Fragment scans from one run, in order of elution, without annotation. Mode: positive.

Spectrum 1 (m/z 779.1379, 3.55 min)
  Peak m/z         RA
---------------------
  316.1131        100
  387.1497         55
  227.0691         46
  317.1145         29
  228.0652         26
  388.1566         18
  187.0808         17
  486.2177         17
  171.1101         16
   66.9874         15
  262.1081         15
  288.1177         15
  245.0808         14
  455.9478         14
  487.2220         14
  679.9267         13
  133.0639         12
  143.1170         12
  289.1318         12
  218.0812         12
  253.1052         12
  333.1426         12
  357.1854         12
  387.0318         12
  693.0095         12
  195.1042         12
  202.1357         12
  369.1743         12

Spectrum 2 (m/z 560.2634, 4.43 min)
  Peak m/z         RA
---------------------
  560.2640        100
  539.2428         19
  462.2606         16
  180.1374         15
  140.0706         14
  195.1378         13
  350.2031         13
  558.2548         13
  349.2700         13
  481.0868         13
  244.1354         12
  395.2488         12
  521.2316         12
  208.0945         12
  299.1378         12
  557.2477         11
  275.0640         11
  303.1185         11
  522.2987         11
  301.1455         10
  105.0696         10
  362.9500         10
  368.1797         10
  477.0232         10
  529.6201         10
  556.2418         10
  253.0929         10
  324.8946         10

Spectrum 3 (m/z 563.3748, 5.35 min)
  Peak m/z         RA
---------------------
  563.3743        100
  342.8574         18
   46.0288         18
  166.1412         17
  178.9545         15
  465.8483         14
  169.1189         14
  391.3455         14
  151.0038         12
  414.1418         12
  160.8999         12
  285.1369         12
  456.8523         12
  321.0182         12
  439.9985         12
  135.0048         11
  370.9190         10
  165.0617         10
  419.0063         10
  442.7631         10
  250.1758         10
  334.9531         10
  334.2440          9
  312.1444          9
  316.8222          9
  372.8242          9
  410.0379          9
  356.9793          9

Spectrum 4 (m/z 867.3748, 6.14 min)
  Peak m/z         RA
---------------------
  453.1642        100
  454.1678         41
  455.1714         20
  583.2997         13
  119.0846         12
  454.2655         11
  322.9303         11
  725.3790         10
  438.1915         10
  407.2816          9
  720.0831          9
  244.2036          9
  551.1102          9
  709.4066          9
  437.1842          9
  459.0817          9
  423.2736          8
  458.2005          8
  461.9056          8
  277.0984          8
  374.1652          8
  415.2026          8
  766.9521          8
  205.0801          8
  585.2889          8
  463.0769          7
  488.9138          7
  546.9602          7

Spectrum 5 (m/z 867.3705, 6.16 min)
  Peak m/z         RA
---------------------
  453.1684        100
  455.1738         22
  454.1781         13
  590.7604         11
  405.2705          9
  453.2417          9
  768.9522          9
  359.7120          9
  321.1398          9
  413.2286          9
  547.1651          9
  256.8893          8
  479.7448          8
  330.1830          8
  544.2767          8
  600.8137          8
  244.0919          7
  393.3068          7
  284.8621          7
  703.0942          7
  542.1733          7
  600.1025          7
  813.8978          7
  148.0579          7
  219.0867          7
  378.9138          7
  380.9402          7
  437.1984          7

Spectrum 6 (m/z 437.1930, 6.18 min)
  Peak m/z         RA
---------------------
  437.1927        100
  319.7482         11
  284.2885          7
  257.0357          6
  202.1302          6
  361.2098          6
  283.1601          6
  204.0452          5
  271.0891          5
  421.1945          5
   98.9844          5
  155.0786          5
  255.0890          5
  135.0002          5
  392.0775          5
  123.0080          5
  185.0014          5
  283.0197          5
  135.0858          5
  155.0043          5
  207.1090          5
  210.8880          5
  259.0410          4
  184.0710          4
  259.0890          4
  416.2767          4
  132.0464          4
  404.1873          4

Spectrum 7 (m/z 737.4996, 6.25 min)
  Peak m/z         RA
---------------------
  737.5016        100
  437.1937         18
  438.1956         16
  216.0606         14
  538.1998         13
  103.0358         13
  184.0730         13
  624.0911         13
  595.1262         13
  699.2777         13
  394.1902         12
  460.1259         12
  106.0847         12
  679.4764         12
  559.2413         11
  231.0954         11
  369.1970         11
  678.1144         11
  174.9987         11
  175.1291         11
  715.6574         11
  566.9962         11
  526.1671         10
  345.9048         10
  654.9799         10
  717.3068         10
  732.4042         10
  566.1161         10

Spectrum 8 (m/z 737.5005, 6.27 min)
  Peak m/z         RA
---------------------
  737.4981        100
  548.1458         18
  184.0750         15
  402.1744         15
  439.7399         14
  671.0302         14
  511.1370         13
  237.1079         13
  245.1206         13
  546.1185         13
  507.0108         13
  510.9977         12
  306.8428         12
  296.8759         11
  565.1180         11
  511.3303         11
  602.9683         11
  224.9567         11
  299.7530         11
  267.0359         10
   63.0749         10
  222.8864         10
  484.9830         10
  652.0063         10
  274.9317         10
  632.0311         10
  506.1294         10
  706.7505          9

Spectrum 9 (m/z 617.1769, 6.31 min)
  Peak m/z         RA
---------------------
  617.1760        100
  557.1626         44
  558.1708         28
  287.1682         24
  269.2463         19
  502.9419         19
  531.1031         18
  229.1052         17
  555.1423         17
  256.9752         17
  556.2977         17
  597.2909         16
  614.7801         16
  497.1057         16
  559.1703         16
  556.0961         15
  573.1519         15
  557.2546         15
  562.3622         15
  134.9541         14
  133.1039         14
  246.8606         14
  449.2579         14
  544.1512         14
  200.1399         14
  491.2638         14
  230.9836         13
  298.1654         13

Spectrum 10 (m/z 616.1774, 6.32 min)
  Peak m/z         RA
---------------------
  616.1753        100
  557.1622         49
  614.1769         34
  558.1620         31
  559.1526         17
  140.9048         14
  255.9472         13
  184.0721         12
  259.0861         12
  358.2130         12
  471.6637         11
  527.3356         11
  437.1976         10
  527.1575         10
  532.2404         10
  558.2175         10
  436.6533         10
  544.1409          9
  239.1299          9
  292.8318          9
  244.8318          9
  337.1986          9
  599.1586          9
  313.2066          8
  490.2075          8
  555.1666          8
  559.2325          8
  559.1902          8

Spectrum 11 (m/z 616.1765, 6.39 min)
  Peak m/z         RA
---------------------
  616.1749        100
  557.1626         28
  558.1678         11
  614.1796          7
  556.1649          3
  601.1618          3
  555.1697          3
  369.1832          2
  267.1985          2
  426.3012          2
  570.1718          2
  557.2620          2
  543.1541          2
  543.5948          2
  307.2263          2
  377.2013          2
  557.2451          2
  229.8821          2
  559.1675          2
  360.1678          2
  473.1839          2
  446.2126          2
  498.2186          2
  329.0423          2
  483.1335          2
  313.1815          2
  499.2174          2
  545.1689          2

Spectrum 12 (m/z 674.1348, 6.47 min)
  Peak m/z         RA
---------------------
  616.1739        100
  617.1765         32
  656.1687         23
  616.2729         22
  618.1939         18
  614.1814         15
  657.1779         14
  522.1304         13
  179.0691         12
  560.7467         12
  658.1652         12
  657.1408         12
  594.1758         11
  339.1833         11
  569.1236         11
  311.1190         11
  587.9323         11
  389.2410         11
  315.0807         10
  406.1673         10
  211.2029         10
  431.2449         10
  616.3289         10
  519.1233         10
  674.1323         10
  228.1645          9
  615.9489          9
  612.1702          9

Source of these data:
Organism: Mus musculus
Mass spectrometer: maXis
Sample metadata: method: extraction methanol-water (1:1); C18 positive ESI; sex: female; extract: methanol-water (1:1); health: healthy; genotype: germ free
Title: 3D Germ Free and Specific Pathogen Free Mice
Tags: mouse
Accession: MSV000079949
